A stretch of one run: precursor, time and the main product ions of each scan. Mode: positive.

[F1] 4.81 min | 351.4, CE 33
mz | 333.4 | 281.3 | 235.3 | 334.3 | 253.2 | 315.3 | 282.2 | 236.3
I | 100 | 50 | 32 | 19 | 17 | 9 | 7 | 3

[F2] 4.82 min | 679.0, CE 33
mz | 351.4 | 333.4 | 661.5 | 350.7 | 315.2 | 563.3 | 643.5
I | 100 | 15 | 13 | 10 | 9 | 7 | 4

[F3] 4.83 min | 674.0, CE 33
mz | 511.5 | 527.5 | 558.1 | 529.6 | 641.6 | 655.6 | 654.7 | 348.5 | 490.5 | 558.8 | 638.1 | 513.4 | 347.3 | 277.2 | 656.6 | 349.4 | 364.4 | 346.2 | 643.7 | 645.6 | 345.2 | 411.5 | 512.4 | 509.5 | 508.3 | 221.3 | 526.4 | 543.5
I | 100 | 85 | 83 | 53 | 50 | 49 | 31 | 26 | 25 | 24 | 24 | 22 | 21 | 21 | 19 | 19 | 17 | 16 | 15 | 15 | 14 | 13 | 13 | 13 | 13 | 13 | 12 | 12

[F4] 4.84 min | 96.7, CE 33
mz | 96.8 | 68.9
I | 100 | 1

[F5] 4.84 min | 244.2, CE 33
mz | 226.1
I | 100

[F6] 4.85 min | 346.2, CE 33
mz | 172.9 | 293.3 | 311.1 | 275.3 | 212.9 | 155.1 | 310.3 | 292.6 | 195.2 | 257.0
I | 100 | 69 | 59 | 51 | 31 | 27 | 9 | 4 | 4 | 3

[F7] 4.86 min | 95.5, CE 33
mz | 95.8 | 82.9 | 66.9 | 77.0
I | 100 | 1 | 1 | 1

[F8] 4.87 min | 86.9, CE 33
mz | 86.9 | 68.9
I | 100 | 1

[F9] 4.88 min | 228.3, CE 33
mz | 193.1 | 211.2 | 175.1 | 210.2 | 194.2 | 212.1 | 151.1 | 109.1 | 158.8 | 95.0 | 96.9
I | 100 | 80 | 57 | 39 | 6 | 4 | 4 | 4 | 4 | 4 | 3

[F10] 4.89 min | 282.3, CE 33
mz | 250.2 | 251.2
I | 100 | 11

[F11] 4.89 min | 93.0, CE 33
mz | 92.9 | 60.8 | 65.0
I | 100 | 10 | 1

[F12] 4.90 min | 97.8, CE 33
mz | 97.8 | 68.8 | 55.0
I | 100 | 3 | 2

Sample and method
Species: Nicotiana tabacum
Strain: White Burley
Method: LC-MS positive ion mode, Thermo LTQ
Material: leaf
Data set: M-CMV infected Nicotiana tabacum
